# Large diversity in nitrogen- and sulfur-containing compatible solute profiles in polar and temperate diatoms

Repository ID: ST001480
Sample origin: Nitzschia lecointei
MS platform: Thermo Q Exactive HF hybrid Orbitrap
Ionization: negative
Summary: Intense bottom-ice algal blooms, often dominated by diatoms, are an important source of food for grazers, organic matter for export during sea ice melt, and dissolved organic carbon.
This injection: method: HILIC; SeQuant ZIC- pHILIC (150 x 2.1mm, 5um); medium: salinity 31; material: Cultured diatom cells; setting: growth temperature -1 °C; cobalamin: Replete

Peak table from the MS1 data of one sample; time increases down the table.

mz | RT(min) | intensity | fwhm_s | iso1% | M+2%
123.019 | 17.85 | 1.2e5 | 31 | - | -
108.056 | 17.85 | 1.1e5 | 10 | - | -
141.000 | 17.88 | 1.5e5 | 43 | - | -
87.019 | 17.90 | 2.0e5 | 111 | - | -
107.036 | 17.93 | 6.7e5 | 6 | - | -
171.012 | 17.93 | 1.4e5 | 8 | - | -
61.017 | 17.95 | 5.1e5 | 22 | - | -
90.009 | 17.95 | 3.9e5 | 8 | - | -
172.062 | 17.95 | 2.8e5 | 12 | - | -
202.073 | 17.95 | 2.6e5 | 27 | - | -
216.089 | 17.95 | 2.5e5 | 7 | - | -
89.013 | 17.95 | 1.7e5 | 16 | - | -
115.039 | 17.96 | 1.6e5 | 37 | - | -
162.959 | 17.96 | 1.0e5 | 5 | - | -
61.115 | 17.98 | 5.1e5 | 6 | - | -
134.981 | 17.98 | 1.4e5 | 15 | - | -
100.003 | 17.98 | 1.1e5 | 12 | - | -
100.039 | 17.99 | 1.2e5 | 24 | - | -
143.107 | 17.99 | 1.2e5 | 12 | - | -
110.024 | 17.99 | 8.8e4 | 7 | - | -
139.050 | 18.03 | 1.4e5 | 10 | - | -
133.984 | 18.03 | 1.4e5 | 7 | - | -
206.952 | 18.06 | 1.3e5 | 20 | - | -
89.023 | 18.06 | 1.2e5 | 9 | - | -
190.073 | 18.07 | 1.9e5 | 10 | - | -
73.028 | 18.09 | 1.3e5 | 12 | - | -
222.915 | 18.09 | 1.2e5 | 15 | - | -
60.869 | 18.11 | 5.4e5 | 48 | - | -
165.077 | 18.11 | 1.1e5 | 14 | - | -
61.017 | 18.12 | 6.5e5 | 8 | - | -
111.008 | 18.12 | 9.1e4 | 12 | - | -
61.009 | 18.14 | 2.0e5 | 15 | - | -
61.011 | 18.14 | 1.6e5 | 11 | - | -
146.035 | 18.17 | 2.0e5 | 16 | - | -
166.054 | 18.17 | 1.1e5 | 68 | - | -
148.051 | 18.19 | 6.7e5 | 8 | - | -
92.024 | 18.19 | 6.1e5 | 9 | - | -
81.045 | 18.19 | 5.5e5 | 7 | - | -
82.040 | 18.19 | 4.9e5 | 20 | - | -
159.067 | 18.19 | 3.8e5 | 5 | - | -
121.040 | 18.19 | 3.3e5 | 6 | - | -
96.008 | 18.19 | 2.3e5 | 9 | - | -
173.082 | 18.19 | 2.0e5 | 74 | - | -
145.097 | 18.19 | 2.0e5 | 12 | - | -
60.958 | 18.19 | 1.9e5 | 9 | - | -
84.008 | 18.19 | 1.9e5 | 27 | - | -
216.089 | 18.19 | 1.9e5 | 5 | - | -
94.029 | 18.19 | 1.3e5 | 5 | - | -
135.055 | 18.19 | 1.2e5 | 16 | - | -
99.008 | 18.19 | 9.7e4 | 11 | - | -
149.046 | 18.20 | 3.1e5 | 17 | - | -
100.039 | 18.20 | 1.8e5 | 6 | - | -
166.061 | 18.20 | 1.8e5 | 6 | - | -
150.030 | 18.20 | 1.7e5 | 11 | - | -
337.906 | 18.20 | 1.5e5 | 48 | - | -
140.046 | 18.20 | 1.4e5 | 18 | - | -
108.039 | 18.20 | 1.2e5 | 11 | - | -
137.940 | 18.20 | 1.0e5 | 15 | - | -
280.906 | 18.20 | 9.6e4 | 14 | - | -
120.019 | 18.20 | 9.1e4 | 5 | - | -
201.078 | 18.22 | 1.4e5 | 50 | - | -
98.955 | 18.25 | 1.3e5 | 9 | - | -
112.998 | 18.27 | 1.2e5 | 21 | - | -
117.018 | 18.27 | 1.1e5 | 24 | - | -
61.115 | 18.28 | 5.2e5 | 12 | - | -
128.034 | 18.28 | 2.1e5 | 5 | - | -
92.049 | 18.30 | 2.4e5 | 50 | - | -
115.075 | 18.30 | 1.2e5 | 24 | - | -
87.044 | 18.30 | 1.0e5 | 8 | - | -
227.425 | 18.31 | 2.3e5 | 34 | - | -
123.901 | 18.31 | 8.5e4 | 6 | - | -
121.051 | 18.33 | 6.7e5 | 4 | - | -
120.056 | 18.33 | 6.2e5 | 5 | - | -
118.040 | 18.33 | 6.0e5 | 4 | - | -
157.051 | 18.33 | 4.0e5 | 4 | - | -
133.051 | 18.33 | 3.8e5 | 4 | - | -
160.051 | 18.33 | 2.8e5 | 5 | - | -
198.078 | 18.33 | 2.1e5 | 5 | - | -
173.046 | 18.33 | 2.1e5 | 16 | - | -
116.024 | 18.33 | 1.9e5 | 5 | - | -
164.046 | 18.33 | 1.5e5 | 30 | - | -
96.056 | 18.33 | 1.2e5 | 7 | - | -
206.952 | 18.34 | 1.0e5 | 7 | - | -
61.002 | 18.38 | 5.0e5 | 3 | - | -
190.974 | 18.38 | 1.2e5 | 49 | - | -
215.074 | 18.39 | 2.9e5 | 37 | - | -
171.011 | 18.39 | 1.5e5 | 14 | - | -
60.957 | 18.41 | 2.7e5 | 9 | - | -
61.005 | 18.41 | 2.0e5 | 14 | - | -
134.981 | 18.41 | 1.9e5 | 49 | - | -
143.107 | 18.41 | 1.3e5 | 25 | - | -
206.163 | 18.41 | 1.1e5 | 9 | - | -
72.008 | 18.42 | 1.4e5 | 6 | - | -
188.954 | 18.42 | 1.3e5 | 16 | - | -
133.059 | 18.42 | 9.7e4 | 8 | - | -
61.115 | 18.44 | 4.7e5 | 9 | - | -
60.979 | 18.44 | 2.7e5 | 11 | - | -
184.062 | 18.44 | 9.3e4 | 8 | - | -
89.013 | 18.45 | 2.0e5 | 12 | - | -
135.055 | 18.45 | 1.7e5 | 24 | - | -
216.089 | 18.45 | 1.6e5 | 14 | - | -
73.028 | 18.45 | 1.4e5 | 15 | - | -
191.057 | 18.45 | 1.3e5 | 20 | - | -
174.067 | 18.45 | 1.2e5 | 8 | - | -
122.035 | 18.49 | 6.7e5 | 19 | - | -
90.009 | 18.49 | 3.6e5 | 11 | - | -
162.066 | 18.49 | 2.9e5 | 23 | - | -
61.027 | 18.50 | 3.0e5 | 36 | - | -
176.932 | 18.50 | 1.3e5 | 12 | - | -
249.970 | 18.50 | 9.7e4 | 8 | - | -
136.051 | 18.53 | 6.7e5 | 17 | - | -
133.040 | 18.53 | 2.2e5 | 10 | - | -
69.008 | 18.53 | 2.1e5 | 25 | - | -
227.428 | 18.53 | 1.9e5 | 16 | - | -
110.043 | 18.53 | 1.4e5 | 18 | - | -
113.023 | 18.53 | 7.9e4 | 13 | - | -
198.078 | 18.55 | 2.0e5 | 16 | - | -
166.061 | 18.55 | 1.7e5 | 23 | - | -
165.077 | 18.55 | 1.4e5 | 8 | - | -
150.030 | 18.55 | 1.3e5 | 13 | - | -
113.034 | 18.55 | 1.3e5 | 23 | - | -
61.115 | 18.56 | 3.5e5 | 5 | - | -
112.998 | 18.56 | 1.6e5 | 28 | - | -
100.039 | 18.58 | 1.8e5 | 15 | - | -
114.055 | 18.58 | 1.4e5 | 21 | - | -
120.019 | 18.58 | 1.3e5 | 11 | - | -
123.901 | 18.58 | 9.0e4 | 8 | - | -
214.079 | 18.60 | 2.2e5 | 8 | - | -
337.906 | 18.60 | 1.4e5 | 48 | - | -
108.056 | 18.60 | 1.1e5 | 13 | - | -
280.906 | 18.60 | 1.0e5 | 11 | - | -
131.035 | 18.61 | 6.4e5 | 20 | - | -
134.035 | 18.61 | 5.8e5 | 11 | - | -
130.040 | 18.61 | 5.0e5 | 29 | - | -
72.008 | 18.61 | 1.6e5 | 32 | - | -
108.019 | 18.63 | 2.5e5 | 8 | - | -
173.046 | 18.63 | 1.8e5 | 19 | - | -
94.029 | 18.63 | 1.6e5 | 27 | - | -
128.034 | 18.63 | 1.5e5 | 14 | - | -
134.071 | 18.63 | 1.2e5 | 17 | - | -
98.955 | 18.63 | 1.1e5 | 13 | - | -
65.997 | 18.64 | 2.9e5 | 23 | - | -
139.050 | 18.64 | 1.4e5 | 16 | - | -
228.070 | 18.64 | 1.0e5 | 10 | - | -
157.012 | 18.66 | 1.1e5 | 7 | - | -
141.000 | 18.67 | 1.6e5 | 35 | - | -
117.018 | 18.67 | 1.1e5 | 16 | - | -
61.005 | 18.69 | 3.5e5 | 8 | - | -
216.089 | 18.69 | 1.8e5 | 7 | - | -
89.013 | 18.69 | 1.8e5 | 9 | - | -
185.083 | 18.69 | 9.9e4 | 7 | - | -
110.024 | 18.69 | 9.7e4 | 21 | - | -
115.075 | 18.71 | 1.5e5 | 19 | - | -
61.004 | 18.72 | 2.8e5 | 10 | - | -
283.265 | 18.72 | 2.2e5 | 6 | - | -
206.952 | 18.72 | 9.0e4 | 9 | - | -
146.035 | 18.74 | 1.9e5 | 22 | - | -
143.107 | 18.75 | 1.1e5 | 7 | - | -
61.027 | 18.77 | 2.8e5 | 11 | - | -
60.958 | 18.77 | 1.7e5 | 10 | - | -
101.060 | 18.77 | 1.1e5 | 24 | - | -
131.082 | 18.81 | 6.9e5 | 30 | - | -
61.115 | 18.81 | 5.1e5 | 14 | - | -
60.869 | 18.81 | 5.0e5 | 14 | - | -
253.077 | 18.81 | 1.5e5 | 22 | - | -
133.984 | 18.83 | 1.0e5 | 12 | - | -
214.080 | 18.84 | 2.4e5 | 61 | - | -
176.932 | 18.84 | 1.3e5 | 29 | - | -
61.017 | 18.86 | 6.5e5 | 9 | - | -
115.039 | 18.86 | 1.6e5 | 25 | - | -
195.086 | 18.88 | 1.7e5 | 23 | - | -
61.009 | 18.89 | 1.5e5 | 9 | - | -
113.023 | 18.89 | 7.5e4 | 10 | - | -
128.034 | 18.91 | 1.3e5 | 12 | - | -
133.059 | 18.92 | 1.5e5 | 8 | - | -
90.009 | 18.94 | 3.1e5 | 7 | - | -
198.078 | 18.94 | 1.7e5 | 7 | - | -
89.023 | 18.94 | 1.2e5 | 8 | - | -
146.035 | 18.95 | 1.8e5 | 16 | - | -
114.935 | 18.95 | 1.5e5 | 84 | - | -
174.067 | 18.95 | 1.2e5 | 9 | - | -
114.055 | 18.95 | 1.1e5 | 44 | - | -
61.027 | 18.98 | 3.0e5 | 15 | - | -
171.011 | 18.98 | 2.0e5 | 9 | - | -
63.999 | 18.98 | 1.5e5 | 20 | - | -
188.954 | 19.00 | 1.3e5 | 13 | - | -
216.089 | 19.00 | 1.2e5 | 12 | - | -
163.062 | 19.03 | 6.9e5 | 5 | - | -
123.055 | 19.03 | 5.6e5 | 4 | - | -
107.024 | 19.03 | 5.0e5 | 5 | - | -
138.030 | 19.03 | 1.4e5 | 13 | - | -
96.056 | 19.03 | 1.3e5 | 15 | - | -
121.028 | 19.05 | 1.9e5 | 69 | - | -
115.003 | 19.06 | 8.4e4 | 7 | - | -
60.957 | 19.08 | 3.2e5 | 12 | - | -
113.023 | 19.08 | 1.5e5 | 9 | - | -
61.009 | 19.09 | 1.7e5 | 8 | - | -
60.869 | 19.11 | 5.8e5 | 25 | - | -
61.115 | 19.11 | 5.7e5 | 29 | - | -
228.070 | 19.11 | 1.4e5 | 12 | - | -
